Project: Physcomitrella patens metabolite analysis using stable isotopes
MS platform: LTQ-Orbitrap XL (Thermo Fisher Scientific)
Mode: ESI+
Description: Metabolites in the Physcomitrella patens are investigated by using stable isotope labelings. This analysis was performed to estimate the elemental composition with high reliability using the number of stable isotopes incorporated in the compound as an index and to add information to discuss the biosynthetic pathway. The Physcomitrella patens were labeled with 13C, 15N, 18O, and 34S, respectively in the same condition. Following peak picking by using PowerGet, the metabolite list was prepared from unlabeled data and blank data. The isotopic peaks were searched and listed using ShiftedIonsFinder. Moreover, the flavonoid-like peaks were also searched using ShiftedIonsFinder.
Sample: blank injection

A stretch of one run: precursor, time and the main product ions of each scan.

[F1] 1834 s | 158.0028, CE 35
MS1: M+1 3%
117.024 100
107.125 26

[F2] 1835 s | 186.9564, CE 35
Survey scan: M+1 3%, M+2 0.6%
145.954 100
114.963 25
125.024 22
142.999 18
97.047 17
129.050 8
163.884 8
147.038 4

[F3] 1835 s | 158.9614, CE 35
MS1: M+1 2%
97.048 100
114.939 21
118.029 8
128.963 8
117.035 6

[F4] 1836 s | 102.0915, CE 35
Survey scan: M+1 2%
81.636 100
60.209 60
90.423 35
74.224 16
85.233 6

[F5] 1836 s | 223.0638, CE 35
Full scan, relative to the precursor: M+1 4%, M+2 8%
207.094 100
209.090 10

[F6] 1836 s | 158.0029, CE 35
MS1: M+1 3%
117.055 100
107.031 27

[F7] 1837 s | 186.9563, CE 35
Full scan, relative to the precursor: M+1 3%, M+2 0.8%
145.981 100
115.003 26
125.006 24
143.050 20
97.077 16
128.983 9
163.873 8
147.047 4
142.158 4

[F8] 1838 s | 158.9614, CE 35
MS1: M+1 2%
97.020 100
114.940 21
129.055 8
118.083 8
117.041 7

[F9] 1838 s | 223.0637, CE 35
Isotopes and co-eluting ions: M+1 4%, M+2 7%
207.087 100
209.048 11

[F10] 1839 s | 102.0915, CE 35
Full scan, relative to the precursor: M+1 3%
81.689 100
60.185 79
90.318 41
74.241 22

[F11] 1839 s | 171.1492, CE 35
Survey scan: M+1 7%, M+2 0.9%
130.132 100
153.191 96
129.131 23
143.024 22
150.183 21
100.913 9
112.979 8
153.968 5
107.043 5
127.030 5
97.119 5

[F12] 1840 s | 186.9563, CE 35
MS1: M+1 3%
145.954 100
115.029 27
124.982 24
143.017 19
97.121 16
129.016 8
163.938 7
147.018 4

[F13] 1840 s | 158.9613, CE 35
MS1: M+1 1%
97.039 100
114.964 18
118.011 8
117.130 8
128.935 8

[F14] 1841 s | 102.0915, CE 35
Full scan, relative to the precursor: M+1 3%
81.610 100
60.177 56
90.547 28
74.117 10
89.840 8

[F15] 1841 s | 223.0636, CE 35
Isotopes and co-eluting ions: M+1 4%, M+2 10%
207.072 100
208.949 9

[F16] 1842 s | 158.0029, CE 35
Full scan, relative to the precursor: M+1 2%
117.031 100
107.115 23

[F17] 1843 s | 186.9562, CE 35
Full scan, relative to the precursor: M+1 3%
145.933 100
114.999 29
125.042 23
143.018 20
97.080 17
163.954 9
129.038 9
147.051 4

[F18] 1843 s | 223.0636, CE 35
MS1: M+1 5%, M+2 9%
207.068 100
209.110 9

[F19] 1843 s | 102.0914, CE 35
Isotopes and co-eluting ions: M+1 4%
81.642 100
60.152 83
90.371 45
74.151 16
85.280 6

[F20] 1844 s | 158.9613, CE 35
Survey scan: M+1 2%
97.049 100
114.983 18
118.089 9
128.991 8
117.050 7

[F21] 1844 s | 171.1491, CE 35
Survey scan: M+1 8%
130.021 100
150.152 46
135.065 20
111.141 19
125.034 15
128.969 12
158.879 10
113.140 10
154.143 9
101.119 9
140.901 8
138.103 5
136.150 4

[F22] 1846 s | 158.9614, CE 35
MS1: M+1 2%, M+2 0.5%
97.038 100
115.102 19
129.096 9
117.990 8
117.063 7

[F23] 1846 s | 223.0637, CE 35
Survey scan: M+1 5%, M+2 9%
207.085 100
209.044 11

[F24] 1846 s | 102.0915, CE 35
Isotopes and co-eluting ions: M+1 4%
81.669 100
60.195 56
90.353 26
74.233 14
85.193 4

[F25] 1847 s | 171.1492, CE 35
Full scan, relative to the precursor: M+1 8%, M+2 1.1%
130.113 100
153.124 98
142.944 32
127.128 24
129.146 21
112.996 11
138.969 5
113.991 5
115.052 5
89.984 5

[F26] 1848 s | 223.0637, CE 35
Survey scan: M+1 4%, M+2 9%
207.108 100
209.035 10

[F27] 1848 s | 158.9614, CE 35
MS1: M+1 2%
97.034 100
115.033 17
129.057 8
118.017 7

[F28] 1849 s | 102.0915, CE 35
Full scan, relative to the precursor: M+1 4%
81.609 100
60.166 69
90.507 31
74.201 17
85.225 6
89.789 5

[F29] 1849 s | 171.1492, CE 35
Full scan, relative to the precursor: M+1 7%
89.126 100
153.192 7
130.026 5
150.076 4

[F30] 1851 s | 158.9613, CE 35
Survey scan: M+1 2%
97.036 100
114.999 17
118.101 9
128.955 8
117.042 5
101.030 4

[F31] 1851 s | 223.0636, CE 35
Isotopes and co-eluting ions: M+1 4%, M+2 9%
207.091 100
209.062 10

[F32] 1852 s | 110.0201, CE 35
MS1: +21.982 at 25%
89.726 100
98.483 19

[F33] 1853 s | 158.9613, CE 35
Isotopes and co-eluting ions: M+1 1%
97.050 100
115.016 17
117.049 9
129.048 8
118.085 8

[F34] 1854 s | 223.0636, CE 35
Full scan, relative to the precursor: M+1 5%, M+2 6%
207.052 100
209.045 9

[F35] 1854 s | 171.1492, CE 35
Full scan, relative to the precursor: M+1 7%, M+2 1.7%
153.177 100
130.119 74
150.079 35
143.132 19
129.080 18
125.091 13
135.141 13
140.994 12
162.088 12
77.041 6

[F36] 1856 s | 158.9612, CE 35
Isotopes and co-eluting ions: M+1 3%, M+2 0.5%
97.049 100
115.077 16
129.082 8
117.997 7
117.089 6

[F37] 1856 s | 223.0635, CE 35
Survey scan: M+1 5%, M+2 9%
207.105 100
209.108 9

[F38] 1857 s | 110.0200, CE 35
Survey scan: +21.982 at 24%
89.678 100
98.407 21

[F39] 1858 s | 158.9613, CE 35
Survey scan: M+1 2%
97.038 100
115.005 19
128.989 9
118.099 8
117.022 7

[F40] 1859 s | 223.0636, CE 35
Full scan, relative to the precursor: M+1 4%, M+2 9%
207.083 100
208.992 11

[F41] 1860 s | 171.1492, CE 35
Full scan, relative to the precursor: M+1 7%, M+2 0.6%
89.125 100
130.104 5

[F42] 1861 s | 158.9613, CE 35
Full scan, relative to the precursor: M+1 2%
97.038 100
115.110 17
118.074 9
129.012 8
117.114 7

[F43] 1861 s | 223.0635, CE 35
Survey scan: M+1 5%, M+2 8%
207.101 100
209.091 10

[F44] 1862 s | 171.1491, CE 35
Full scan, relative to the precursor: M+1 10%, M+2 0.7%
153.176 100
130.068 75
143.110 38
150.073 34
156.086 13
135.128 8
148.139 7
128.103 5
158.956 5
151.041 5
165.153 4
140.922 4

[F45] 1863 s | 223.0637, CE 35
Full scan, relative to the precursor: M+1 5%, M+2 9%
207.080 100
208.997 9

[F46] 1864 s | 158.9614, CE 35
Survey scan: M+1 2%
97.035 100
114.992 19
118.118 10
129.083 9
117.027 8

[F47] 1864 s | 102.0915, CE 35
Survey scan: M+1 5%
89.860 100
85.120 66
102.095 65
61.065 6

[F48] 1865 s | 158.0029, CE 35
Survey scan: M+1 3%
117.009 100
107.023 23

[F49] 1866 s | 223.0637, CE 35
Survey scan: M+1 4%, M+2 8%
207.093 100
209.093 9

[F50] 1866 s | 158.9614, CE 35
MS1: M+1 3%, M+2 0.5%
97.029 100
114.972 20
129.049 8
118.024 8
117.086 7

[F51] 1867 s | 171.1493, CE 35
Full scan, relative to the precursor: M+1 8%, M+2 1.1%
153.106 100
130.123 48
143.128 14
150.057 14
125.167 14
158.946 12
111.119 11
135.151 9
162.194 7
162.829 6
101.123 6
154.163 6
148.126 5

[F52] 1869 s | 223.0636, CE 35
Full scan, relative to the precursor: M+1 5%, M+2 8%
207.043 100
209.041 10

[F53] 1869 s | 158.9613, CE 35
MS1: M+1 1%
97.018 100
114.994 19
118.099 9
129.001 8
117.037 6

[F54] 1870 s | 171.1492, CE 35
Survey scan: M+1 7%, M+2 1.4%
72.092 100
153.202 46
130.029 36
73.074 15
129.071 7
162.175 7

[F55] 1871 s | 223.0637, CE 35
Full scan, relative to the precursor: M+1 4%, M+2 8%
207.067 100
209.082 9

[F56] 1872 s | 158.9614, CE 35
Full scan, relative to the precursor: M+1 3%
96.999 100
115.043 20
118.128 8
129.100 8
117.080 6

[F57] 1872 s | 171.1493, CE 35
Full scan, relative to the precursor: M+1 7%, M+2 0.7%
89.120 100
153.200 6
130.113 5

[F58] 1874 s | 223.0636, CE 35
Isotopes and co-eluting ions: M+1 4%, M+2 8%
207.071 100
209.027 10

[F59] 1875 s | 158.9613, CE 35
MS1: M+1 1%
97.028 100
114.965 19
129.079 8
118.053 8

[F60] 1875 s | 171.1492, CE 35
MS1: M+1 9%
153.079 100
130.080 78
150.118 20
109.130 10
153.962 9
113.050 8
125.101 7
70.945 7
141.103 5
151.112 4
139.063 4

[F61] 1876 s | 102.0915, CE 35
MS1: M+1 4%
81.573 100
60.163 81
90.482 25
74.128 20
85.193 6

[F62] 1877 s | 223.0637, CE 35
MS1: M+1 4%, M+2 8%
207.081 100
208.998 9

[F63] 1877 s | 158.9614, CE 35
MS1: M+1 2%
97.052 100
114.949 20
117.977 9
129.034 9
117.107 5

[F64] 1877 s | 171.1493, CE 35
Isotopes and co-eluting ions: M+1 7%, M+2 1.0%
89.125 100
130.114 5

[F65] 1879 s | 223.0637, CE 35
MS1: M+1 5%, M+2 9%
207.090 100
208.991 9

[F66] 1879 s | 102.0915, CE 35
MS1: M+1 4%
81.618 100
60.208 49
90.440 30
74.241 14
85.165 4

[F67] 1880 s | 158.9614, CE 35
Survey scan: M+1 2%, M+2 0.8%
97.049 100
114.946 18
128.996 9
118.066 9
117.084 7

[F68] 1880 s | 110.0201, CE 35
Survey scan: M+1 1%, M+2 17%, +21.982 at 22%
89.749 100
98.441 20

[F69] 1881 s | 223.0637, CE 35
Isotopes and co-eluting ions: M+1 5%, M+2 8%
207.088 100
209.009 10

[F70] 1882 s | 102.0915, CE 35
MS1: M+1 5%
61.084 100
84.068 37
87.090 8

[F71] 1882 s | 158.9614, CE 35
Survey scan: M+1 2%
97.063 100
114.986 19
118.002 9
129.008 9
117.115 6

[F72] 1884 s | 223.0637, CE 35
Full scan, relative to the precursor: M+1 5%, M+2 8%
207.086 100
209.013 10

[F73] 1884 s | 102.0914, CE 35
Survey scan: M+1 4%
84.994 100
61.041 57
99.111 22
70.998 5

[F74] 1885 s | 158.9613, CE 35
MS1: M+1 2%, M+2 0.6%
97.065 100
114.996 19
129.047 8
117.991 8
117.114 6

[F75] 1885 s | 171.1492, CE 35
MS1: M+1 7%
130.132 100
153.105 93
158.882 28
113.141 25
150.075 23
143.133 18
125.162 17
114.101 13
156.080 11
128.167 9
99.089 8
101.009 4

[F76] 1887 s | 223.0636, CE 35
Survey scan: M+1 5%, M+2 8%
207.045 100
208.991 9

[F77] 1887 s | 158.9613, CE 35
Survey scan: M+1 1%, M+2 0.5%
97.043 100
114.981 18
128.992 8
118.031 8
117.013 7

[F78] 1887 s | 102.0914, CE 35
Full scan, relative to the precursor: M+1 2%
84.089 100
92.977 32
56.921 7

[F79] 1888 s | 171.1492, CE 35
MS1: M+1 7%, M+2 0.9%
153.073 100
130.069 82
161.986 23
149.933 22
125.061 12
112.909 11
156.017 11
158.880 9
150.952 8
138.965 7

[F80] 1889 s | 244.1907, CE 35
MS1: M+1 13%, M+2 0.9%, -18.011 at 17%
226.150 100

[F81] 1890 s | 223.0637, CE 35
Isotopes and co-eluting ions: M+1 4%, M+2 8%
207.081 100
209.064 10

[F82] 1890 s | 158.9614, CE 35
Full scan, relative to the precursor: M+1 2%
97.067 100
115.051 17
129.051 9
117.976 8
117.105 6

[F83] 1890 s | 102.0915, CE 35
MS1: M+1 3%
81.614 100
60.164 67
90.440 33
74.243 17
85.072 8

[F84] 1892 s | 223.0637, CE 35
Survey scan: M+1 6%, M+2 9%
207.051 100
209.107 9

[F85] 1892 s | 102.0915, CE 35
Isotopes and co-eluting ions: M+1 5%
81.694 100
60.179 58
90.331 43
74.227 14
85.115 6

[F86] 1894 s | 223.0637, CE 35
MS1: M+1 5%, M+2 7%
207.044 100
209.046 10

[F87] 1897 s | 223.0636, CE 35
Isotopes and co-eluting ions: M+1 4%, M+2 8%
207.076 100
208.984 10

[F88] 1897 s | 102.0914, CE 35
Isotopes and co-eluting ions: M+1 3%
81.717 100
60.188 70
90.445 45
74.191 15

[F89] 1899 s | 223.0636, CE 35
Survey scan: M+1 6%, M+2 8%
207.058 100
209.116 10

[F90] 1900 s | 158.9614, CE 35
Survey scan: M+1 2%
97.049 100
114.988 20
129.119 8
118.087 8
117.002 6

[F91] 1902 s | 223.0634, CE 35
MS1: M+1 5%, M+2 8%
207.079 100
209.116 10
